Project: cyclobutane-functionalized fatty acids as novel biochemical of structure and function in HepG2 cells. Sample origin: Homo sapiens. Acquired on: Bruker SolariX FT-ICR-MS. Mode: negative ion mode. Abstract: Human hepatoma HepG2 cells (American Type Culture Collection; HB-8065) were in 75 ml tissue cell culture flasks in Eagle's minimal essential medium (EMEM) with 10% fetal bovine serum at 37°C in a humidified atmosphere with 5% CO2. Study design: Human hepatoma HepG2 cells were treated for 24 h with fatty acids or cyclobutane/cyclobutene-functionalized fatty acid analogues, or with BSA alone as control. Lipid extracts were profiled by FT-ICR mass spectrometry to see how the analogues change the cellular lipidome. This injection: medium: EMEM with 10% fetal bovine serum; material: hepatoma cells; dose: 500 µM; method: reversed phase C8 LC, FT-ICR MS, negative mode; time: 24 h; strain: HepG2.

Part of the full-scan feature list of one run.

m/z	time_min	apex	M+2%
449.144	10.88	4.9e5	-
449.144	11.41	5.0e5	-
459.196	11.57	1.6e5	-
499.164	12.69	5.0e5	-
431.179	12.69	4.8e5	-
448.168	12.69	2.0e5	-
421.150	12.74	1.5e5	-
265.146	13.97	1.5e5	-
828.555	16.25	4.3e5	-
776.526	16.26	2.3e5	-
325.182	16.26	1.8e5	-
856.585	16.26	1.4e5	-
806.572	16.28	6.7e5	-
830.571	16.28	5.2e5	-
219.174	16.29	4.4e5	-
749.564	16.29	2.8e5	-
500.271	16.29	2.4e5	-
854.569	16.37	1.5e5	-
299.199	16.38	3.5e5	-
802.541	16.38	2.3e5	-
832.587	16.38	1.9e5	-
671.068	16.89	1.6e5	-
803.544	17.43	1.5e5	-
854.569	17.52	1.6e5	-
452.272	17.65	4.8e5	-
479.291	17.98	1.9e5	-
478.287	18.04	5.6e5	-
623.309	18.11	2.0e5	-
599.309	18.17	2.6e5	-
856.585	18.95	1.5e5	-
504.302	19.32	6.0e5	-
540.322	19.34	5.8e5	-
776.526	19.43	1.8e5	-
480.303	19.44	6.6e5	-
790.541	19.47	2.3e5	-
566.337	19.67	2.1e5	-
255.231	19.83	4.0e5	-
857.653	19.86	1.4e5	-
281.247	20.07	4.1e5	-
808.578	20.25	1.9e5	-
806.572	20.26	1.2e6	-
832.587	20.31	2.2e5	-
855.572	20.47	1.4e5	-
807.575	20.53	5.6e5	-
857.652	20.56	1.4e5	-
671.068	20.80	1.4e5	-
307.262	21.14	4.5e5	-
283.262	21.32	6.7e5	-
567.526	21.32	1.6e5	-
283.262	21.37	5.6e5	-
855.572	21.37	1.4e5	-
803.544	21.43	6.3e5	-
828.555	21.49	9.9e5	-
802.541	21.52	1.2e6	-
806.553	21.53	1.6e5	-
804.538	21.61	1.7e5	-
831.574	21.68	4.3e5	-
854.569	21.68	2.6e5	-
592.352	21.76	1.7e5	-
297.278	21.80	1.2e6	-
298.281	21.88	6.2e5	-
297.272	21.88	1.8e5	-
297.278	21.97	6.5e6	-
198.528	21.97	3.9e5	-
297.278	22.00	9.9e6	2
1055.810	22.00	2.0e5	-
1080.821	22.00	1.8e5	-
595.557	22.01	9.0e6	7
198.528	22.01	5.0e5	-
1056.822	22.01	4.4e5	-
596.571	22.01	2.5e5	-
1082.835	22.01	1.9e5	-
297.789	22.01	1.4e5	-
1058.838	22.03	3.2e5	-
1054.807	22.04	3.3e5	-
617.537	22.04	1.6e5	-
803.544	22.23	4.5e5	-
297.278	22.28	2.4e5	-
824.525	22.40	1.7e5	-
804.537	22.43	2.2e5	-
719.519	22.46	2.9e5	-
832.575	22.46	1.7e5	-
804.576	22.47	1.8e5	-
804.556	22.53	2.2e6	-
775.579	22.53	2.7e5	-
855.573	22.56	1.4e5	-
720.522	22.61	1.5e5	-
805.560	22.62	1.2e6	-
830.571	22.62	1.0e6	-
778.542	22.64	2.4e5	-
772.495	22.64	1.8e5	-
806.556	22.67	2.4e5	-
268.203	22.71	1.4e5	-
745.533	22.74	1.5e5	-
817.482	23.09	3.8e5	-
806.557	23.28	2.1e5	-
854.569	23.37	1.5e5	-
956.533	23.39	2.5e5	-
804.576	23.39	1.8e5	-
824.524	23.39	1.5e5	-
